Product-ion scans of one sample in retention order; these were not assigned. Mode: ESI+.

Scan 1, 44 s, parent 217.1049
M/Z = 56.9654 97.0285 105.0710 199.0641 217.1051
RelativeIntensity = 7 10 6 19 100

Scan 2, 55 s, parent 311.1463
M/Z = 63.0454 107.1007 201.0773 311.1474
RelativeIntensity = 7 9 8 100

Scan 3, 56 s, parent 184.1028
M/Z = 53.0765 61.0473 64.0496 84.9746 86.0967 104.8898 138.0914 161.0124 184.1031
RelativeIntensity = 5 6 6 7 14 8 9 19 100

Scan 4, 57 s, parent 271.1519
M/Z = 84.9170 139.0394 156.0117 271.1521
RelativeIntensity = 6 10 12 100

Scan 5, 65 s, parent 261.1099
M/Z = 84.8871 85.9802 86.0964 98.9757 99.0803 116.9858 134.9967 151.0397 203.0584 208.0154 215.0595 243.0532 261.1093
RelativeIntensity = 8 8 22 22 16 19 24 13 12 9 24 10 100

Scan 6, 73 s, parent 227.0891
M/Z = 86.0645 90.9772 100.1120 107.0850 109.0648 127.9769 133.8560 149.0962 167.0702 209.0809 227.0909
RelativeIntensity = 5 5 7 4 6 4 5 8 14 7 100

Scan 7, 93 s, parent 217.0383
M/Z = 56.9654 144.0810 199.0277 217.0388
RelativeIntensity = 6 33 39 100

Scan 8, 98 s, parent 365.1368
M/Z = 174.7970 307.2994 347.1693 358.8172 365.1356
RelativeIntensity = 6 6 29 5 100

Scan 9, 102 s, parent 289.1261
M/Z = 90.9768 123.0435 127.0391 135.0441 139.0391 220.9353 243.0166 289.1265
RelativeIntensity = 15 12 9 22 13 7 9 100

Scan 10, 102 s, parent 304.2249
M/Z = 104.1072 137.0599 138.0630 199.1896 304.2223
RelativeIntensity = 100 8 5 3 21

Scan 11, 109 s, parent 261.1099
M/Z = 192.1280 195.9939 261.1101
RelativeIntensity = 7 7 100

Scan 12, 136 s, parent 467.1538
M/Z = 106.0288 124.0395 181.0497 182.0531 281.3134 329.0861 405.1512 467.1530
RelativeIntensity = 7 11 22 18 6 6 17 100

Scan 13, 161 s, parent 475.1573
M/Z = 73.9650 74.9345 78.9089 89.8676 93.1125 248.0653 250.0812 313.1200 445.1464 475.1621
RelativeIntensity = 7 7 6 7 7 14 12 8 20 100

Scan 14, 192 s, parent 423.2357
M/Z = 59.0496 70.0668 71.0499 79.0544 81.0706 123.0426 163.0745 165.0914 171.9454 263.1274 267.1214 307.1528 343.6757 409.9090
RelativeIntensity = 36 35 34 37 33 100 42 38 35 48 59 38 40 34

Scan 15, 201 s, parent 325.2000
M/Z = 67.0547 71.0496 81.0338 81.0702 93.0700 95.0491 95.0856 97.0650 99.0442 107.0493 107.0855 109.0648 109.1014 121.0650 123.0807 125.0962 127.1116 131.0492 133.0649 135.0806 137.0598 137.0965 145.1011 147.0809 149.0962 151.0756 159.0810 165.0916 173.0960 181.0495 209.1151 251.1623 289.1806 307.1912 307.2391 325.1991
RelativeIntensity = 6 9 5 6 8 6 6 5 9 15 7 9 7 8 9 8 7 5 6 6 5 6 4 6 4 4 5 7 5 10 8 7 11 8 7 100

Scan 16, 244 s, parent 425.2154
M/Z = 58.0531 59.0497 67.0548 71.0494 76.9963 79.0548 80.9341 81.0704 83.0490 91.0543 95.0490 95.0859 99.0446 107.0855 109.1016 111.0802 113.8510 119.0847 123.0807 123.1168 125.0958 127.1119 133.1012 153.0907 163.1125 297.2290
RelativeIntensity = 41 59 43 95 41 39 52 100 51 46 92 54 49 60 64 95 47 51 48 51 49 52 46 61 53 49

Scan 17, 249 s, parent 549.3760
M/Z = 83.0495 89.0601 107.0209 116.8410 121.0652 123.0423 151.0746 184.0740 229.2419 286.2381 292.3613 333.1669 385.3896 461.0533 549.3796
RelativeIntensity = 6 5 6 5 6 10 7 7 6 5 5 7 5 6 100

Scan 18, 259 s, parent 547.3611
M/Z = 81.0701 83.0860 89.0599 107.0858 111.0807 125.0961 265.9359 304.1125 547.3641
RelativeIntensity = 5 12 10 12 10 10 6 6 100

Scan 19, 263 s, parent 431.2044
M/Z = 71.0857 91.0545 95.0855 109.1013 123.0806 125.0955 143.0862 231.1363 247.1313 259.0941 285.0843
RelativeIntensity = 43 42 61 74 46 62 52 47 69 100 47

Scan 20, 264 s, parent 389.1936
M/Z = 81.0699 93.0701 95.0856 109.1013 121.1014 135.0812 149.0602 189.0332 195.0995 248.0561 285.2905 303.7977 315.0977 389.1908
RelativeIntensity = 5 6 6 9 8 7 7 5 15 6 6 7 13 100

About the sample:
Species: Homo sapiens
MS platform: Q Exactive
Method: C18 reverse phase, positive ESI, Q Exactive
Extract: ethanol-water (1:1)
Clinical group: Staphylococcus aureus device infection
Time: day 9
Treatment: bacteriophage therapy with antibiotics
Material: skin swab
Study: Bacteriophage
